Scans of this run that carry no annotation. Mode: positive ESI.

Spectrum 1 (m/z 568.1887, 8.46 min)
237.0787(100) 299.0625(71) 355.0683(48) 225.0429(48) 285.0085(36) 223.0631(34) 238.0782(27) 167.0541(24) 300.0624(23) 301.0608(18)

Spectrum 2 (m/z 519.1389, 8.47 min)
299.0600(100) 225.0432(89) 223.0635(31) 167.0551(27) 300.0623(24) 344.9758(16) 226.0431(11) 281.0495(11) 418.9969(10) 224.0636(9)

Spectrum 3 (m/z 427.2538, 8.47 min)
174.9710(100) 156.9613(24) 175.9714(20) 192.9845(18) 176.9698(12) 177.0934(8) 217.0237(7) 165.1131(6) 216.9911(6) 319.9672(6)

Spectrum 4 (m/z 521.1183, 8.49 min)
299.0622(100) 225.0424(65) 300.0601(21) 344.9758(21) 167.0540(20) 301.0591(20) 223.0653(18) 226.0475(16) 281.0482(16) 418.9982(12)

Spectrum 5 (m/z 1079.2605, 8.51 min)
1077.2639(100) 1079.2634(97) 355.0679(47) 357.0674(42) 373.0968(34) 356.0710(29) 359.0303(28) 372.1017(21) 223.0630(19) 361.0182(19)

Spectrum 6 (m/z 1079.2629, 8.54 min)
1079.2570(100) 1077.2601(82) 356.0670(56) 355.0675(47) 299.0629(43) 357.0692(39) 371.1038(28) 301.0601(25) 372.1007(24) 361.0278(22)

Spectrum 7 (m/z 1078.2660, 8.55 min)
1078.2661(100) 355.0684(70) 356.0680(49) 357.0701(47) 359.0292(47) 299.0602(47) 431.0883(37) 371.1004(35) 429.0840(30) 373.0984(28)

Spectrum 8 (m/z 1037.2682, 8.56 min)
299.0622(100) 355.0708(99) 239.0946(90) 359.0285(60) 167.0537(55) 356.0725(49) 415.0381(40) 225.0437(35) 300.0621(28) 360.0314(26)

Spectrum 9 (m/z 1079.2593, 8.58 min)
1079.2623(100) 1077.2599(85) 355.0710(55) 371.0995(51) 357.0664(42) 356.0734(36) 373.1027(28) 429.0903(27) 299.0634(27) 431.0890(25)

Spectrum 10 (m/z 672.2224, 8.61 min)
167.0561(100) 418.9919(35) 573.4956(29) 419.9902(24) 239.1009(23) 299.0667(21) 475.0034(19) 400.9810(16) 261.2268(16) 460.9447(15)

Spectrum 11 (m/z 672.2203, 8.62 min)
361.0258(100) 167.0547(95) 359.0275(94) 360.0280(83) 225.0440(63) 239.0949(55) 362.0275(35) 168.0570(31) 285.0085(29) 299.0627(29)

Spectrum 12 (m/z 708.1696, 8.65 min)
708.1693(100) 357.0673(11) 356.0700(6) 358.0683(6) 361.0267(6) 301.0595(5) 355.0691(5) 223.0628(5) 299.0618(4) 300.0617(4)

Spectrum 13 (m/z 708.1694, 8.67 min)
708.1694(100) 357.0669(14) 299.0604(9) 301.0605(9) 356.0706(8) 358.0686(7) 355.0695(7) 361.0285(7) 223.0637(6) 359.0266(6)

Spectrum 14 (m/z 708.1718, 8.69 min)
708.1682(100) 357.0658(16) 358.0684(11) 300.0615(10) 301.0602(9) 223.0650(8) 302.0590(8) 299.0614(6) 356.0682(6) 359.0331(6)

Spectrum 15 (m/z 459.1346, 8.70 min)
237.0800(100) 238.0802(20) 181.0703(20) 167.0569(19) 223.0637(18) 239.0922(15) 285.0078(13) 299.0605(10) 300.0632(7) 224.0605(7)

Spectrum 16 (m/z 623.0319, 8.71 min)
540.0074(100) 623.0330(96) 477.9904(38) 558.0176(28) 455.9871(21) 393.9714(19) 475.9940(17) 415.9734(17) 413.9763(13) 541.0051(12)

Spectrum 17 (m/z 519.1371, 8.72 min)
167.0550(100) 299.0601(50) 344.9766(47) 300.0629(26) 361.0304(17) 283.0316(16) 346.9724(16) 149.0421(14) 281.0498(14) 359.0226(13)

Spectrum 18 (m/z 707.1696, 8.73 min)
707.1673(100) 355.0664(15) 361.0270(13) 360.0318(11) 356.0712(10) 357.0661(10) 223.0666(8) 285.0119(8) 299.0592(8) 358.0688(7)

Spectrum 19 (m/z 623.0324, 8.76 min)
540.0062(100) 623.0336(82) 558.0164(32) 477.9890(32) 475.9943(26) 393.9708(22) 455.9871(20) 413.9774(14) 415.9724(12) 541.0104(12)

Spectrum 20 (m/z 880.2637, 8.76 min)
299.0595(100) 223.0643(96) 355.0699(96) 371.0982(35) 167.0535(30) 431.0834(30) 300.0609(24) 429.0903(23) 285.0057(22) 445.1191(21)

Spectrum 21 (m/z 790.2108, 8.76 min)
184.0731(100) 313.2386(51) 481.2848(28) 535.3303(26) 299.0604(18) 681.3906(18) 201.1136(17) 335.2532(17) 513.3583(15) 401.2117(15)

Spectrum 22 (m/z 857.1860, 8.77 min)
857.1885(100) 357.0681(27) 355.0691(25) 299.0618(22) 356.0685(20) 223.0636(18) 301.0633(11) 224.0660(11) 360.0302(9) 358.0690(9)

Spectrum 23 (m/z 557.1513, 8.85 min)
557.1508(100) 301.0563(20) 357.0665(16) 299.0605(15) 223.0612(15) 227.0412(15) 225.0454(14) 225.0595(12) 287.0088(12) 285.0117(11)

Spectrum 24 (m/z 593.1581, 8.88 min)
299.0611(100) 285.0095(94) 355.0695(82) 239.0946(58) 167.0551(33) 225.0427(31) 356.0704(28) 418.9956(25) 300.0627(23) 303.0203(22)

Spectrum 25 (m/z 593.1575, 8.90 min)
299.0622(100) 225.0431(59) 355.0714(54) 285.0097(51) 223.0639(28) 239.0947(27) 167.0555(23) 418.9957(20) 356.0700(19) 303.0209(18)

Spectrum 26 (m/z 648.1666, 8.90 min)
648.1661(100) 357.0736(64) 301.0576(54) 358.0681(51) 238.0805(47) 300.0659(45) 287.0087(44) 359.0625(42) 237.0769(40) 299.0640(37)

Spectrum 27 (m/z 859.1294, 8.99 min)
859.1282(100) 167.0556(25) 596.9246(10) 149.0427(9) 474.9952(8) 595.4531(8) 828.0975(7) 239.1025(7) 610.9860(7) 418.9953(6)

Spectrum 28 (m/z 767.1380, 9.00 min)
767.1345(100) 195.0038(42) 418.9954(17) 356.0695(16) 300.0577(10) 577.5224(10) 419.9943(9) 420.9921(9) 285.0107(9) 357.0735(9)

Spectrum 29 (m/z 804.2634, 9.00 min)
355.0721(100) 299.0636(64) 167.0550(63) 359.0314(63) 371.1008(36) 467.1040(31) 594.9352(30) 356.0682(26) 225.0424(24) 223.0617(22)

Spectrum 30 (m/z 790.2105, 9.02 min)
787.1805(100) 786.1883(80) 788.1799(52) 184.0726(17) 355.0730(14) 299.0620(13) 237.0802(12) 167.0576(10) 356.0708(10) 225.0435(8)

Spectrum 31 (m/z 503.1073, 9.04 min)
299.0633(100) 300.0629(44) 149.0455(31) 167.0560(28) 168.0578(22) 344.9780(17) 301.0573(17) 359.0345(17) 239.0954(15) 281.0498(12)

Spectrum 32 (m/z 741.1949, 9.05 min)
299.0611(100) 167.0554(48) 359.0283(48) 239.0944(34) 225.0426(26) 300.0620(24) 344.9755(19) 415.0364(18) 360.0288(16) 281.0505(12)

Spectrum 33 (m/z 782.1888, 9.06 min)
782.1888(100) 357.0694(21) 355.0698(16) 356.0696(15) 299.0621(13) 359.0279(11) 361.0251(10) 301.0607(10) 358.0686(9) 223.0625(8)

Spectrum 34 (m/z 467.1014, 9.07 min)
467.1011(100) 227.0402(6) 225.0405(4) 301.0595(3) 361.0205(3) 300.0585(2) 299.0599(2) 344.9956(2) 107.0837(2) 464.2996(2)

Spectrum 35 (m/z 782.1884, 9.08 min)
782.1874(100) 357.0679(53) 356.0725(45) 355.0679(34) 301.0595(33) 361.0273(26) 358.0662(25) 299.0623(20) 223.0654(19) 359.0264(17)

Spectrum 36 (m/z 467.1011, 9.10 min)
467.1024(100) 301.0632(3) 361.0223(2) 360.0386(2) 168.0583(2) 359.0252(1) 145.0986(1) 226.0462(1) 148.0657(1) 149.1293(1)

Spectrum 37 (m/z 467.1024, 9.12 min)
467.1021(100) 361.0268(8) 169.0608(4) 362.0256(4) 344.0080(4) 167.0536(3) 465.4311(3) 228.0430(3) 209.0361(3) 360.0430(3)

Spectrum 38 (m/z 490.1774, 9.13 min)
237.0789(100) 238.0768(17) 223.0624(15) 239.0943(10) 225.0345(8) 257.1487(7) 281.0457(6) 347.1763(6) 204.9243(6) 303.0186(6)

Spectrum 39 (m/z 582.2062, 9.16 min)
237.0786(100) 238.0805(26) 239.0776(10) 311.0972(4)

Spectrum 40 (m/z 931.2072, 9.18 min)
931.2054(100) 355.0723(30) 223.0630(20) 430.0878(19) 431.0851(17) 225.0601(16) 299.0634(15) 429.0892(14) 239.0926(14) 356.0707(14)

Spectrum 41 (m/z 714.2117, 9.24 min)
355.0685(100) 299.0592(82) 223.0619(59) 356.0703(41) 225.0426(38) 359.0297(38) 429.0851(33) 357.0693(30) 371.1021(30) 300.0642(27)

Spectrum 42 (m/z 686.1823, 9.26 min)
299.0614(100) 355.0698(82) 223.0635(76) 225.0428(49) 356.0707(26) 300.0625(25) 285.0093(22) 359.0281(20) 429.0893(16) 357.0670(14)

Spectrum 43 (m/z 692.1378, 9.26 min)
692.1376(100) 301.0583(10) 357.0679(8) 223.0631(7) 300.0627(7) 299.0603(6) 225.0455(5) 356.0679(4) 358.0645(4) 224.0635(4)

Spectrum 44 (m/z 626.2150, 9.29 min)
355.0696(100) 299.0612(94) 223.0633(72) 225.0426(54) 285.0098(51) 359.0282(43) 356.0704(33) 300.0622(25) 357.0652(19) 167.0545(19)

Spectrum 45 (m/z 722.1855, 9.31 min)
722.1829(100) 237.0780(55) 357.0681(52) 239.0764(34) 238.0802(33) 361.0263(32) 301.0596(30) 355.0699(28) 358.0676(28) 360.0306(26)

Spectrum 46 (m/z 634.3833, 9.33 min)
252.9498(100) 253.9504(18) 234.9388(18) 276.9861(14) 254.9464(10)

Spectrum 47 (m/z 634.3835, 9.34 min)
252.9497(100) 234.9394(19) 253.9495(15) 276.9854(11) 254.9499(9)

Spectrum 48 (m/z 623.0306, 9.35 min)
540.0048(100) 623.0318(80) 477.9903(34) 558.0161(31) 393.9703(27) 475.9891(23) 455.9880(19) 413.9758(14) 351.9609(10) 415.9758(10)

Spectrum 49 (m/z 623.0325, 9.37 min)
540.0074(100) 623.0332(84) 477.9916(51) 558.0169(34) 393.9711(28) 475.9924(26) 455.9870(22) 413.9790(17) 331.9532(14) 415.9764(13)

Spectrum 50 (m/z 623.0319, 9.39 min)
540.0059(100) 623.0337(96) 477.9910(39) 558.0187(36) 455.9841(24) 415.9784(22) 393.9709(21) 331.9535(18) 413.9747(16) 351.9588(15)

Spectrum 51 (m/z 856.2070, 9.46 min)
856.2067(100) 357.0666(28) 355.0701(23) 356.0707(20) 299.0621(16) 358.0697(14) 361.0276(13) 301.0588(11) 300.0628(10) 359.0279(10)

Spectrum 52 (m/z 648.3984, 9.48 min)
252.9498(100) 234.9391(18) 253.9481(18) 254.9468(7) 291.0020(5)

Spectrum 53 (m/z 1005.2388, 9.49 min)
1005.2376(100) 1003.2429(97) 355.0702(56) 356.0720(44) 357.0672(33) 361.0243(28) 358.0636(26) 223.0624(21) 299.0615(21) 373.0975(20)

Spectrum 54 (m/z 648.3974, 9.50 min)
252.9497(100) 234.9372(16) 254.9493(13) 253.9489(12) 291.0003(6) 257.9563(5) 235.9414(4)

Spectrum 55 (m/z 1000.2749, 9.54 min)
355.0717(100) 429.0884(56) 223.0654(51) 299.0623(48) 359.0235(42) 356.0723(39) 430.0891(25) 371.1010(25) 357.0686(24) 360.0276(22)

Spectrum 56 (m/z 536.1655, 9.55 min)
299.0612(100) 167.0554(34) 300.0623(26) 344.9764(20) 281.0511(15) 415.0358(13) 239.0950(12) 301.0592(12) 359.0284(12) 149.0445(11)

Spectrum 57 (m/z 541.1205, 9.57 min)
541.1204(100) 301.0605(8) 299.0620(6) 167.0556(5) 300.0621(4) 302.0597(4) 169.0523(3) 417.0343(2) 346.9759(2) 168.0574(2)

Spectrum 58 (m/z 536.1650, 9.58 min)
299.0614(100) 167.0549(35) 300.0626(27) 344.9763(20) 281.0509(15) 239.0944(13) 415.0368(13) 301.0594(12) 149.0445(10) 359.0285(9)

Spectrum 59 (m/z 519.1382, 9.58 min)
299.0612(100) 167.0549(41) 344.9763(24) 300.0624(22) 281.0499(14) 301.0593(12) 225.0425(11) 149.0448(10) 239.0958(10) 283.0325(10)

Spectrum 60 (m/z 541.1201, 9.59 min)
541.1215(100) 301.0588(9) 300.0626(6) 167.0562(5) 299.0631(4) 302.0602(3) 168.0541(2) 346.9744(2) 417.0359(2) 283.0486(2)

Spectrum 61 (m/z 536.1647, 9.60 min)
299.0613(100) 167.0550(39) 300.0622(27) 344.9764(21) 281.0515(15) 301.0593(13) 415.0371(13) 239.0950(12) 359.0284(11) 149.0449(10)

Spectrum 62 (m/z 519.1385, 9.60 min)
299.0619(100) 167.0550(44) 344.9765(24) 300.0611(22) 225.0427(18) 239.0952(16) 281.0518(14) 283.0300(12) 301.0577(11) 359.0283(7)

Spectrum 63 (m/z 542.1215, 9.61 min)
542.1212(100) 301.0590(11) 302.0597(8) 300.0620(6) 299.0601(5) 303.0555(4) 167.0548(4) 169.0538(3) 347.9732(3) 241.0946(2)

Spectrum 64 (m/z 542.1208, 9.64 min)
542.1221(100) 301.0597(11) 300.0610(9) 167.0558(8) 302.0602(7) 303.0542(4) 299.0610(4) 169.0513(3) 168.0574(3) 419.0354(3)

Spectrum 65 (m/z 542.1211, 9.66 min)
542.1211(100) 301.0590(14) 302.0620(11) 300.0618(11) 167.0555(9) 299.0618(4) 282.0505(4) 285.0308(3) 347.9658(3) 149.0396(3)

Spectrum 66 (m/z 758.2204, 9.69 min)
299.0620(100) 359.0275(46) 355.0685(36) 239.0952(32) 167.0553(32) 225.0417(25) 300.0623(22) 415.0363(20) 429.0894(19) 223.0636(15)

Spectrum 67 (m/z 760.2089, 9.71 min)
299.0610(100) 355.0694(78) 223.0633(44) 359.0278(41) 225.0425(33) 300.0625(29) 356.0714(25) 239.0941(24) 167.0550(23) 285.0089(21)

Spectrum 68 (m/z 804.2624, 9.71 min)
239.0955(100) 167.0562(97) 299.0610(88) 359.0266(61) 225.0417(45) 356.0693(44) 300.0646(40) 360.0294(39) 285.0048(35) 355.0708(33)

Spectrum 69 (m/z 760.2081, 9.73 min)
299.0610(100) 355.0692(60) 359.0278(47) 300.0620(31) 225.0426(30) 239.0947(29) 167.0551(27) 223.0628(27) 356.0700(21) 429.0885(21)

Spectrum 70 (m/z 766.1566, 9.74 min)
766.1582(100) 764.1780(30) 299.0620(28) 301.0585(28) 763.1793(26) 357.0692(24) 223.0656(16) 167.0552(16) 300.0633(15) 225.0466(14)

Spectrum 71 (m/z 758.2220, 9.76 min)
299.0616(100) 359.0286(61) 239.0950(44) 167.0554(37) 355.0701(31) 415.0364(30) 225.0426(26) 300.0628(25) 429.0889(21) 360.0294(15)

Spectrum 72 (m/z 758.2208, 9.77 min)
299.0612(100) 359.0279(56) 239.0946(41) 167.0551(37) 355.0695(29) 225.0422(27) 415.0355(25) 300.0618(25) 429.0871(18) 360.0286(17)

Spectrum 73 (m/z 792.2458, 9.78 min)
355.0703(100) 237.0788(93) 359.0278(64) 299.0605(61) 356.0693(42) 285.0098(34) 238.0784(33) 360.0272(28) 357.0686(28) 223.0627(27)

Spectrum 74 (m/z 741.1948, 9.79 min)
299.0609(100) 167.0549(62) 359.0282(51) 239.0948(45) 300.0617(30) 344.9754(23) 225.0421(23) 415.0356(23) 355.0696(21) 281.0531(18)

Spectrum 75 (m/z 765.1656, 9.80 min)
765.1645(100) 763.1768(66) 301.0606(56) 299.0626(51) 300.0629(40) 167.0547(29) 361.0248(26) 239.0942(21) 241.0913(20) 357.0672(19)

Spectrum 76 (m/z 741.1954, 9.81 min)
299.0627(100) 359.0300(50) 167.0562(46) 239.0953(33) 300.0648(27) 225.0455(22) 344.9740(21) 415.0357(20) 149.0458(20) 355.0694(19)

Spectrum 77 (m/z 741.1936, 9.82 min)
299.0618(100) 359.0301(78) 167.0540(49) 239.0945(43) 225.0424(38) 300.0620(37) 344.9791(27) 281.0500(18) 361.0283(17) 355.0678(17)

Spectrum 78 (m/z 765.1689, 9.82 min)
763.1805(100) 765.1671(94) 301.0612(82) 167.0559(66) 299.0621(62) 300.0617(57) 240.0968(50) 361.0255(46) 169.0525(44) 360.0286(39)

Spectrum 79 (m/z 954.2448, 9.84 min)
167.0547(100) 608.9894(74) 239.0954(70) 609.9894(53) 819.1348(51) 594.9348(50) 802.1248(50) 541.1216(45) 801.1207(42) 713.0551(40)

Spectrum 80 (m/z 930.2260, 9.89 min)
930.2258(100) 357.0679(36) 355.0698(33) 356.0712(27) 299.0625(20) 359.0273(16) 361.0265(15) 431.0863(14) 358.0682(13) 360.0284(13)

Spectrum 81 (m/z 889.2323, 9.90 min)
359.0290(100) 299.0631(92) 355.0720(89) 239.0938(72) 429.0870(49) 225.0420(49) 167.0561(42) 356.0686(26) 285.0090(26) 360.0284(25)

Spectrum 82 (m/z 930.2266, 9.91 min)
930.2221(100) 357.0669(46) 355.0693(46) 356.0707(24) 299.0624(24) 361.0260(21) 431.0851(18) 359.0283(17) 167.0558(17) 301.0595(16)

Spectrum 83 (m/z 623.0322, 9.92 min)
623.0340(100) 540.0089(90) 477.9875(73) 558.0198(36) 413.9786(31) 393.9746(31) 475.9928(30) 455.9817(21) 415.9747(18) 289.9428(17)

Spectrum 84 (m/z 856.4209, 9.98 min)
372.8808(100) 414.9264(70) 390.8924(56) 456.9755(45) 396.9203(43) 438.9686(36) 373.8824(25) 415.9292(22) 439.9672(17) 416.9284(15)

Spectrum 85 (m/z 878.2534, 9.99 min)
239.0930(100) 167.0535(51) 225.0405(39) 299.0631(34) 359.0315(29) 551.0135(28) 637.0887(25) 356.0684(24) 549.0165(23) 639.0876(22)

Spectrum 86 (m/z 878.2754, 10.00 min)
167.0552(100) 239.0926(98) 299.0599(49) 221.0860(37) 549.0234(36) 475.0008(34) 637.0884(30) 240.0946(29) 418.9952(27) 225.0422(25)

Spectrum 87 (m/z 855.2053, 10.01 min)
855.2040(100) 239.0938(19) 167.0548(16) 240.0931(14) 475.9951(12) 241.0947(10) 639.0845(8) 355.0628(8) 225.0426(7) 416.0397(7)

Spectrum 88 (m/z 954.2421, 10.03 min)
239.0956(100) 167.0543(79) 682.9992(43) 299.0612(40) 478.9630(33) 608.9978(31) 594.9423(29) 355.0695(26) 474.9994(26) 595.9351(21)

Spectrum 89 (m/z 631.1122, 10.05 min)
631.1128(100) 284.8158(4) 109.1021(4) 302.0566(4) 233.0671(4) 158.9611(3) 283.2603(3) 629.5389(3) 295.1492(3) 356.0687(3)

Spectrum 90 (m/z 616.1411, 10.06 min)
357.0679(100) 616.1393(97) 358.0675(70) 241.0923(61) 239.0940(61) 301.0592(60) 356.0697(52) 287.0070(44) 167.0544(39) 299.0616(38)

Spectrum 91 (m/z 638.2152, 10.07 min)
355.0714(100) 239.0939(63) 299.0622(60) 167.0568(50) 300.0622(34) 285.0105(31) 310.3069(29) 240.0920(25) 267.0006(23) 241.0902(23)

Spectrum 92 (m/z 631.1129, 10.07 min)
631.1116(100) 351.2255(4) 218.0833(4) 339.0652(4) 629.3867(4) 356.0877(3) 176.0649(3)

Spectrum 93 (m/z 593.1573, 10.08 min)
355.0689(100) 285.0094(94) 299.0613(71) 239.0948(61) 167.0547(46) 356.0696(38) 418.9952(30) 303.0194(29) 286.0103(24) 300.0619(22)

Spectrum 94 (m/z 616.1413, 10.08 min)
616.1399(100) 357.0687(88) 358.0675(62) 239.0946(58) 241.0926(52) 301.0584(50) 287.0080(48) 356.0702(46) 300.0611(40) 240.0961(39)

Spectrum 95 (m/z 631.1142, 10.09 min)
631.1149(100) 257.1723(4) 513.3847(4) 325.0970(3)

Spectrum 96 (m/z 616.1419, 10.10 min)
616.1412(100) 357.0676(95) 358.0688(68) 301.0591(53) 239.0953(50) 287.0059(46) 241.0923(42) 167.0552(39) 356.0720(39) 359.0652(38)

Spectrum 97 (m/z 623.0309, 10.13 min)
623.0361(100) 540.0062(77) 477.9892(34) 558.0231(26) 475.9932(23) 415.9722(18) 413.9828(17) 455.9876(16) 227.9891(11) 289.9432(11)

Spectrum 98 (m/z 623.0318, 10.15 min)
623.0289(100) 540.0026(87) 477.9904(57) 558.0156(42) 237.0771(38) 393.9672(35) 413.9760(31) 475.9903(28) 125.9954(27) 415.9653(24)

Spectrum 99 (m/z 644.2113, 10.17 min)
237.0798(100) 238.0810(60) 239.0776(40) 299.0604(8) 240.0817(8) 225.0477(6) 226.0601(6) 419.0300(6) 223.0611(5) 167.0573(5)

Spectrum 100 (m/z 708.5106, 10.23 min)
551.3261(100) 495.2657(98) 607.3896(74) 663.4528(37) 496.2680(35) 552.3302(31) 608.3951(27) 439.2009(24) 664.4589(20) 609.3933(7)

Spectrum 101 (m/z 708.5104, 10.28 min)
495.2649(100) 551.3265(91) 607.3887(69) 663.4488(42) 496.2682(31) 552.3306(29) 608.3977(24) 439.2013(19) 664.4622(18) 609.3964(7)

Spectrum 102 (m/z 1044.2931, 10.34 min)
239.0959(100) 167.0545(73) 299.0599(35) 225.0429(33) 240.0969(27) 221.0846(25) 683.0155(22) 534.9676(21) 594.9260(21) 149.0460(21)

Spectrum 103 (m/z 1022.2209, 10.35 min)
1022.2137(100) 239.0963(14) 167.0558(12) 1020.2803(8) 168.0549(6) 169.0534(6) 611.9905(6) 149.0469(6) 597.9273(5) 933.1705(5)

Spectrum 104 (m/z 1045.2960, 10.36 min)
239.0946(100) 167.0577(46) 225.0443(28) 299.0602(27) 683.0099(26) 772.0700(18) 684.0126(16) 608.9902(16) 771.0768(15) 475.0048(15)

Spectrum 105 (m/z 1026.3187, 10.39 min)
541.1192(100) 542.1196(65) 355.0693(36) 543.1204(29) 507.0881(28) 467.1035(28) 615.1399(27) 468.0994(21) 371.0976(18) 1023.2134(17)

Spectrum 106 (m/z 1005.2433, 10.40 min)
1003.2435(100) 1005.2450(90) 355.0697(30) 357.0689(29) 356.0700(27) 373.0976(17) 358.0688(17) 371.1019(16) 431.0877(14) 372.1028(14)

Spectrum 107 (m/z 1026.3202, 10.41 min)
541.1190(100) 542.1173(50) 543.1221(40) 355.0670(39) 467.1038(30) 615.1351(29) 371.1019(29) 616.1419(23) 507.0930(21) 356.0713(20)

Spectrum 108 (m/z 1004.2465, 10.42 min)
1004.2448(100) 355.0699(59) 357.0672(45) 356.0706(41) 299.0629(30) 371.1005(27) 359.0284(24) 373.0976(22) 361.0259(21) 372.1024(20)

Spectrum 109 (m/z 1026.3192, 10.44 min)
541.1201(100) 542.1206(43) 543.1176(40) 615.1406(31) 467.0987(29) 355.0694(23) 468.0988(17) 507.0946(17) 616.1416(16) 509.0967(14)

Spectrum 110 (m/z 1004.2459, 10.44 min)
1004.2451(100) 355.0703(61) 357.0687(50) 356.0700(40) 359.0277(31) 371.1010(29) 299.0632(28) 373.0982(23) 372.1017(20) 431.0865(20)

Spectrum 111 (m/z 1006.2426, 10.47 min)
1004.2485(100) 1003.2466(88) 1006.2462(74) 357.0629(22) 355.0699(18) 361.0227(17) 431.0882(16) 356.0697(14) 223.0613(12) 358.0685(10)

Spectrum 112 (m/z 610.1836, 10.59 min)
355.0698(100) 239.0937(78) 299.0614(73) 285.0098(64) 167.0549(55) 356.0701(40) 418.9949(26) 303.0199(23) 357.0685(23) 240.0967(19)

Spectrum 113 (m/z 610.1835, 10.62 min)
355.0689(100) 239.0943(81) 299.0612(75) 285.0105(67) 167.0549(57) 356.0707(40) 418.9954(30) 300.0600(23) 303.0195(22) 286.0091(21)

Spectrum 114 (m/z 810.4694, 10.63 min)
294.9055(100) 336.9544(51) 378.9998(40) 350.9678(32) 354.9585(32) 295.9065(22) 368.9771(21) 369.9692(19) 337.9464(19) 393.0197(18)

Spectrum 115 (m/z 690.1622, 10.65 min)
361.0268(100) 690.1579(82) 362.0261(62) 239.0952(58) 360.0291(55) 359.0289(53) 357.0692(41) 225.0427(40) 431.0879(37) 167.0551(36)

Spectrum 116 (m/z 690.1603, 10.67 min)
690.1582(100) 361.0268(88) 360.0288(53) 362.0262(51) 359.0276(47) 239.0958(46) 357.0670(38) 431.0863(37) 241.0944(36) 167.0551(35)

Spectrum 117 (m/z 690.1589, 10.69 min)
361.0259(100) 690.1582(89) 362.0262(53) 360.0291(49) 359.0270(47) 239.0946(40) 357.0686(38) 225.0425(37) 167.0549(34) 241.0922(31)

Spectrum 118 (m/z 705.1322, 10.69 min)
705.1306(100) 666.9934(4) 449.2116(4)

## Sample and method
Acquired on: maXis
Study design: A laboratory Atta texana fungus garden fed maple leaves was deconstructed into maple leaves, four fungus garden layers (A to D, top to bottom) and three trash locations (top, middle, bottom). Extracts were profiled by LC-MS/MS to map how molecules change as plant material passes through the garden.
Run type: blank
Method: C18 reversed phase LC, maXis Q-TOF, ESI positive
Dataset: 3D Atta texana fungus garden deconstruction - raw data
